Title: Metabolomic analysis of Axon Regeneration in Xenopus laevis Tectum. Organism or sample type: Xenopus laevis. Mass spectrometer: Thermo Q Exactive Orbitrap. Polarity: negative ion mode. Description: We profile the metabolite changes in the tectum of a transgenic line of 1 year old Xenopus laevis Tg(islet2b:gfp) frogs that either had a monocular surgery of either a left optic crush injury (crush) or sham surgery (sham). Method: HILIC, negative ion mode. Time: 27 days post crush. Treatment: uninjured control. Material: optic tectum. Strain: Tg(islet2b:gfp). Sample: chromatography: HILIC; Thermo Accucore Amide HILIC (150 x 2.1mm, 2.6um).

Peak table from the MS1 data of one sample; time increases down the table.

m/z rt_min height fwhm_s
437.6878 4.27 1.0e4 10
118.9297 4.27 9.0e3 6
128.8771 4.27 8.7e3 7
183.8340 4.27 8.4e3 8
265.8513 4.27 7.7e3 13
116.0029 4.27 7.6e3 7
261.8131 4.27 7.4e3 13
223.0835 4.27 6.6e3 12
110.8979 4.27 6.4e3 7
170.9435 4.27 6.0e3 10
127.8691 4.27 5.7e3 12
70.9448 4.27 5.3e3 5
569.2720 4.27 4.9e3 12
194.9148 4.27 4.7e3 15
530.3023 4.27 3.2e3 23
174.0452 4.29 5.6e4 4
92.9269 4.29 3.1e4 4
197.8150 4.29 1.9e4 7
184.0741 4.29 1.8e4 5
208.8368 4.29 1.3e4 7
94.9895 4.29 4.2e3 24
248.9732 4.29 2.5e3 12
484.2646 4.30 2.7e3 7
199.8107 4.32 1.6e4 7
87.7241 4.32 3.5e3 12
184.0740 4.35 1.4e4 7
162.8354 4.35 1.1e4 7
148.9517 4.37 4.8e3 4
208.9875 4.37 4.6e3 6
158.8459 4.39 4.2e4 5
112.9867 4.42 6.6e3 9
329.1528 4.42 4.1e3 25
194.1029 4.46 2.3e4 16
176.0422 4.48 5.0e4 12
203.8440 4.48 2.7e4 12
180.9725 4.48 1.8e4 5
92.9268 4.48 1.2e4 5
248.9606 4.48 1.1e4 4
178.0393 4.48 9.3e3 4
94.9239 4.48 8.5e3 5
159.8593 4.48 7.3e3 19
104.9528 4.48 6.2e3 16
316.9481 4.48 5.3e3 13
993.9401 4.48 3.3e3 8
196.9465 4.48 3.0e3 5
128.9982 4.48 2.5e3 4
138.8592 4.49 2.7e4 12
160.8382 4.49 1.5e4 15
217.8598 4.49 7.7e3 20
125.8720 4.49 7.2e3 10
87.7218 4.49 5.5e3 10
195.7366 4.49 4.6e3 4
197.7571 4.49 4.6e3 13
197.8576 4.49 4.0e3 16
131.0352 4.49 4.0e3 15
505.7148 4.49 3.5e3 12
87.7250 4.49 3.2e3 6
160.8354 4.49 2.8e3 6
177.8450 4.51 8.9e3 8
80.9727 4.51 5.9e3 8
170.8705 4.53 4.7e4 5
172.0922 4.53 7.3e3 18
118.0036 4.53 6.0e3 16
188.9327 4.53 5.0e3 10
438.2436 4.53 3.4e3 12
166.8345 4.53 3.2e3 18
249.0995 4.53 2.6e3 18
259.8165 4.55 5.9e4 10
138.8592 4.55 5.2e4 12
184.0741 4.55 4.8e4 9
125.8992 4.55 4.8e4 7
199.7995 4.55 4.7e4 8
223.8493 4.55 4.5e4 6
173.0844 4.55 4.3e4 10
177.8442 4.55 4.1e4 12
179.8414 4.55 3.5e4 13
105.0182 4.55 3.1e4 7
189.9311 4.55 2.8e4 12
172.0912 4.55 2.8e4 7
161.8491 4.55 2.5e4 12
172.0834 4.55 2.4e4 10
155.8733 4.55 2.3e4 13
235.9260 4.55 2.2e4 7
68.9944 4.55 2.2e4 20
199.7981 4.55 2.1e4 6
172.0904 4.55 1.9e4 7
186.0711 4.55 1.9e4 7
128.9586 4.55 1.8e4 13
568.2687 4.55 1.7e4 24
258.8192 4.55 1.7e4 7
307.9609 4.55 1.6e4 13
144.9909 4.55 1.6e4 18
236.0870 4.55 1.6e4 7
135.9700 4.55 1.6e4 12
225.7955 4.55 1.6e4 12
136.9089 4.55 1.6e4 6
162.8418 4.55 1.6e4 10
146.9377 4.55 1.6e4 8
127.8963 4.55 1.4e4 12
208.8368 4.55 1.4e4 10
